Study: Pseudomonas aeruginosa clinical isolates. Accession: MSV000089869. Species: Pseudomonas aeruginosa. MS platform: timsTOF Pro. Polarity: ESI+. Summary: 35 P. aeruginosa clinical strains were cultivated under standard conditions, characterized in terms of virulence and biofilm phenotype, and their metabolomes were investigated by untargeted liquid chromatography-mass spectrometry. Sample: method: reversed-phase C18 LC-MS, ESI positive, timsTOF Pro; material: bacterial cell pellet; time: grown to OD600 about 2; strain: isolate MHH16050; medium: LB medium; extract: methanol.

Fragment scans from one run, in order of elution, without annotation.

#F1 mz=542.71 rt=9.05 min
m/z,relative abundance %
70.73,100
214.91,51
86.62,36
199.95,25
74.69,10
183.02,10
84.58,8
155.13,8
200.93,8
215.91,8

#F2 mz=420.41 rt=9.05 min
m/z,relative abundance %
70.73,100
229.86,21
155.09,14
183.02,10
216.90,6
120.32,6
86.62,5
251.88,4
127.28,4
212.87,4

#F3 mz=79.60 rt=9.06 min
m/z,relative abundance %
64.71,100
79.60,39
63.71,14
61.75,14
49.81,9
62.75,9
47.85,9
51.85,4
65.67,4
68.67,4

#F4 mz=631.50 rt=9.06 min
m/z,relative abundance %
70.73,100
383.56,62
228.91,45
127.28,18
631.50,18
285.97,16
244.87,13
155.09,13
120.32,12
384.57,12

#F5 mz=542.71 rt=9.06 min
m/z,relative abundance %
70.73,100
214.91,64
86.62,34
199.95,21
183.02,12
200.93,11
155.13,10
74.69,10
101.46,8
84.58,7

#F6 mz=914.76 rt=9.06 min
m/z,relative abundance %
120.32,100
70.73,73
441.16,56
228.91,38
86.62,15
211.88,12
442.18,12
167.02,12
914.76,9
436.08,8

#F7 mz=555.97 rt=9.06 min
m/z,relative abundance %
70.73,100
326.15,73
228.91,34
86.62,24
199.95,13
210.93,8
438.62,7
194.94,7
227.89,7
110.39,6

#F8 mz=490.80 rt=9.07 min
m/z,relative abundance %
70.73,100
196.95,21
136.20,18
86.62,15
72.73,13
120.32,13
326.11,11
169.07,10
110.39,9
490.80,8

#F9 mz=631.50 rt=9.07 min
m/z,relative abundance %
70.73,100
383.56,96
228.91,79
631.50,39
244.87,25
285.97,21
155.09,21
216.90,18
127.28,18
384.57,17

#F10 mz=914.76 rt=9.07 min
m/z,relative abundance %
120.32,100
70.73,87
441.16,62
228.91,42
86.62,26
211.88,22
442.18,13
914.76,12
125.28,11
183.98,10

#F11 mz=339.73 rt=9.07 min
m/z,relative abundance %
70.73,100
112.41,24
210.96,21
98.51,14
84.58,9
56.83,7
147.13,6
113.41,5
154.63,5
71.72,5

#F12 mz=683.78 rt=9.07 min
m/z,relative abundance %
243.87,100
70.73,71
112.41,55
98.51,25
238.92,24
210.96,21
169.07,17
336.22,16
86.62,14
436.15,13

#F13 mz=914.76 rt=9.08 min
m/z,relative abundance %
120.32,100
70.73,84
441.16,59
228.91,56
211.88,37
86.62,29
914.76,21
679.58,15
167.03,14
442.18,12

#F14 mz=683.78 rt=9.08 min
m/z,relative abundance %
243.87,100
70.73,81
112.42,68
238.92,33
336.22,28
98.51,25
210.96,23
169.07,19
86.62,14
130.22,14

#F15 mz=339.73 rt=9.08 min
m/z,relative abundance %
70.73,100
210.96,30
112.42,26
98.51,21
238.92,10
72.72,9
55.84,8
130.22,7
169.06,6
211.96,5

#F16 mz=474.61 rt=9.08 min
m/z,relative abundance %
70.73,100
228.91,86
216.90,21
120.32,10
229.91,8
244.87,7
86.62,4
71.72,3
183.02,3
376.49,2

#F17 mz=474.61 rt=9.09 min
m/z,relative abundance %
228.91,100
70.73,81
216.90,22
229.91,10
244.87,9
120.32,9
86.62,6
71.72,5
183.02,3
217.90,3

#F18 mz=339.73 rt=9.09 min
m/z,relative abundance %
70.73,100
112.42,51
210.96,37
98.51,20
55.84,12
130.22,11
72.72,10
147.13,7
71.72,6
169.07,6

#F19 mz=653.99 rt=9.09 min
m/z,relative abundance %
653.99,100
70.73,28
86.62,12
538.57,7
72.73,6
194.90,5
440.09,4
183.02,3
195.90,3
289.91,3

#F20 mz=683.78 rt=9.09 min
m/z,relative abundance %
243.87,100
70.73,98
238.92,55
112.42,55
98.52,34
147.13,19
210.96,17
441.16,16
244.88,16
86.62,14

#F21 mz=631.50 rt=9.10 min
m/z,relative abundance %
70.73,100
228.91,98
383.56,85
244.87,33
631.50,31
285.97,24
127.28,20
216.90,17
155.09,16
384.57,16

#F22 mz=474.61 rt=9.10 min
m/z,relative abundance %
70.73,100
228.91,96
216.90,26
120.32,10
244.87,10
229.91,9
71.72,4
217.90,3
376.49,2
86.62,2

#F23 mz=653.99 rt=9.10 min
m/z,relative abundance %
653.99,100
70.73,33
538.57,10
291.93,9
86.62,8
539.59,5
194.90,5
110.39,4
290.95,4
155.09,3

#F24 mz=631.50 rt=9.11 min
m/z,relative abundance %
228.91,100
70.73,93
383.56,87
244.87,33
285.97,26
631.50,25
384.57,22
216.90,20
127.28,18
155.09,15

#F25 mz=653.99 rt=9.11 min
m/z,relative abundance %
653.99,100
70.73,25
86.62,10
538.57,9
440.09,8
194.90,7
110.39,6
248.83,5
291.93,4
192.89,4

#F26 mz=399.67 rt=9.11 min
m/z,relative abundance %
70.73,100
86.62,27
216.90,13
116.34,9
56.83,8
120.32,8
81.61,7
157.13,6
228.91,6
130.22,5

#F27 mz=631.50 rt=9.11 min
m/z,relative abundance %
383.56,100
228.91,90
70.73,82
631.50,31
244.87,30
285.97,27
216.90,19
384.57,18
127.28,17
155.09,17

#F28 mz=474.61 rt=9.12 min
m/z,relative abundance %
70.73,100
228.91,85
216.90,23
120.32,12
229.91,8
244.87,8
71.72,5
217.90,2
376.49,2
183.02,2

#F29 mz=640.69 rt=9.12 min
m/z,relative abundance %
70.73,100
120.32,54
260.87,51
232.88,46
136.20,25
86.62,22
376.46,22
116.34,20
260.91,11
232.91,10

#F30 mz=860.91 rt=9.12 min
m/z,relative abundance %
132.23,100
200.95,31
860.91,25
70.73,22
625.35,19
256.87,12
139.19,11
228.89,9
133.23,9
167.02,9

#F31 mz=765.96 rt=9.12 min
m/z,relative abundance %
70.73,100
344.22,43
591.61,32
72.73,12
226.86,11
216.90,11
592.64,11
120.32,10
244.87,10
198.92,9

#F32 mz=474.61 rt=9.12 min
m/z,relative abundance %
228.91,100
70.73,55
216.90,29
229.91,14
244.87,13
120.32,6
217.91,4
376.49,2
71.72,2
183.02,2

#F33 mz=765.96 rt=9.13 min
m/z,relative abundance %
70.73,100
344.22,61
591.61,31
226.86,15
216.90,14
267.92,13
72.73,13
592.64,13
345.23,12
244.87,9

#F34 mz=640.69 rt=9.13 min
m/z,relative abundance %
70.73,100
260.87,57
232.88,47
120.32,45
136.20,25
376.46,24
86.62,22
116.34,20
232.91,13
260.91,11

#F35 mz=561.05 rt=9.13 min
m/z,relative abundance %
70.73,100
360.34,55
262.89,24
72.73,18
361.35,14
198.96,6
194.94,4
171.07,4
263.89,3
98.48,3

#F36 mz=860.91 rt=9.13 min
m/z,relative abundance %
132.23,100
860.91,27
200.95,22
70.73,20
625.35,16
256.87,12
133.23,10
167.02,8
228.89,8
626.38,8

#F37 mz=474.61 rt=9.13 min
m/z,relative abundance %
228.91,100
70.73,62
216.90,34
229.91,16
244.87,15
120.32,7
217.90,4
376.49,2
183.02,2
245.87,2

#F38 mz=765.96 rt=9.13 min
m/z,relative abundance %
70.73,100
344.22,55
591.61,31
72.73,15
244.87,13
226.86,13
120.32,12
216.90,11
198.92,11
592.64,10

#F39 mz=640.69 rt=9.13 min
m/z,relative abundance %
70.73,100
260.87,72
120.32,63
232.88,55
136.20,33
376.46,27
116.34,27
86.62,17
260.91,14
261.88,12

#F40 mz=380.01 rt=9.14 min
m/z,relative abundance %
70.73,100
72.73,46
118.34,12
216.90,12
120.32,10
84.58,8
143.20,7
102.44,7
171.04,6
198.92,5

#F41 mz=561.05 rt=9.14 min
m/z,relative abundance %
70.73,100
360.34,59
262.89,26
72.73,18
361.35,11
171.07,7
98.48,6
198.96,5
71.72,4
263.89,4

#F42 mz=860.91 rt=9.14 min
m/z,relative abundance %
132.23,100
860.91,31
200.95,26
70.73,19
625.35,17
228.89,14
256.87,14
167.02,12
133.23,10
626.38,7

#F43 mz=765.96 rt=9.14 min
m/z,relative abundance %
344.22,100
70.73,68
267.92,24
226.86,22
591.61,22
216.90,21
244.87,20
345.23,13
198.92,8
592.64,8

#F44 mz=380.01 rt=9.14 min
m/z,relative abundance %
70.73,100
72.73,50
216.90,15
118.34,11
84.58,9
102.44,8
143.20,8
120.32,7
198.92,6
55.84,6

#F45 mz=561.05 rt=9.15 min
m/z,relative abundance %
70.73,100
360.34,68
262.89,27
72.73,16
361.35,11
263.89,6
71.72,6
86.62,5
198.96,5
171.07,5

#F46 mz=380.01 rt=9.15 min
m/z,relative abundance %
70.73,100
72.73,72
216.90,27
118.34,19
102.44,13
244.87,13
143.20,13
120.32,11
198.92,10
84.58,9

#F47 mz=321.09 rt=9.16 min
m/z,relative abundance %
70.73,100
120.32,42
116.34,20
136.20,18
103.43,16
91.53,14
71.72,8
77.64,7
86.62,7
105.41,5

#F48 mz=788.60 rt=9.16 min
m/z,relative abundance %
788.60,100
70.73,19
409.79,10
686.76,7
150.13,6
86.62,5
308.02,4
149.11,4
284.91,3
373.40,3

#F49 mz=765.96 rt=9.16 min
m/z,relative abundance %
344.22,100
70.73,62
267.92,24
226.86,23
216.90,22
244.87,20
345.23,19
591.61,19
198.92,9
72.73,9

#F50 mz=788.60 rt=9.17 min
m/z,relative abundance %
788.60,100
70.73,20
409.79,13
686.76,9
86.62,8
150.13,5
554.89,4
261.90,3
308.02,3
410.81,3

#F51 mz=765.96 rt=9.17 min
m/z,relative abundance %
344.22,100
70.73,59
267.92,24
216.90,22
226.86,22
244.87,21
591.61,20
345.23,19
198.92,11
120.32,9

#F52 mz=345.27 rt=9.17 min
m/z,relative abundance %
70.73,100
110.39,77
222.92,20
86.62,15
178.03,14
83.61,9
250.89,9
93.51,8
116.34,6
95.50,4

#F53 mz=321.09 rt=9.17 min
m/z,relative abundance %
70.73,100
120.32,57
136.20,15
103.43,14
116.34,11
86.62,10
72.72,9
121.32,8
77.64,7
68.73,6

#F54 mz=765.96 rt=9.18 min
m/z,relative abundance %
344.22,100
70.73,62
267.92,26
226.86,25
244.87,24
216.90,24
345.23,23
591.61,18
198.92,11
120.32,11

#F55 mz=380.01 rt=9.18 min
m/z,relative abundance %
70.73,100
72.73,56
216.90,13
118.34,10
120.32,10
84.58,9
102.44,7
143.20,7
171.04,6
55.84,6

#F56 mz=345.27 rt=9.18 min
m/z,relative abundance %
70.73,100
110.39,77
222.91,18
86.62,14
83.61,11
178.03,10
250.89,7
95.50,7
93.51,5
111.39,5

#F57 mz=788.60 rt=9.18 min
m/z,relative abundance %
788.60,100
70.73,11
409.79,11
686.76,8
150.13,5
72.72,4
687.79,3
86.62,3
284.91,3
261.90,3

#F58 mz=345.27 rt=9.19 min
m/z,relative abundance %
70.73,100
110.39,78
222.91,30
86.62,16
250.89,14
178.03,10
83.61,5
71.72,5
228.91,5
138.18,4

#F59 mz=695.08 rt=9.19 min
m/z,relative abundance %
110.39,100
228.91,65
70.73,65
250.89,33
695.08,32
178.03,32
440.19,18
222.92,17
462.46,13
86.62,11

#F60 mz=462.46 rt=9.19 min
m/z,relative abundance %
110.39,100
70.73,76
222.91,39
250.89,32
86.62,29
72.73,19
95.51,18
244.86,13
178.02,12
120.32,10
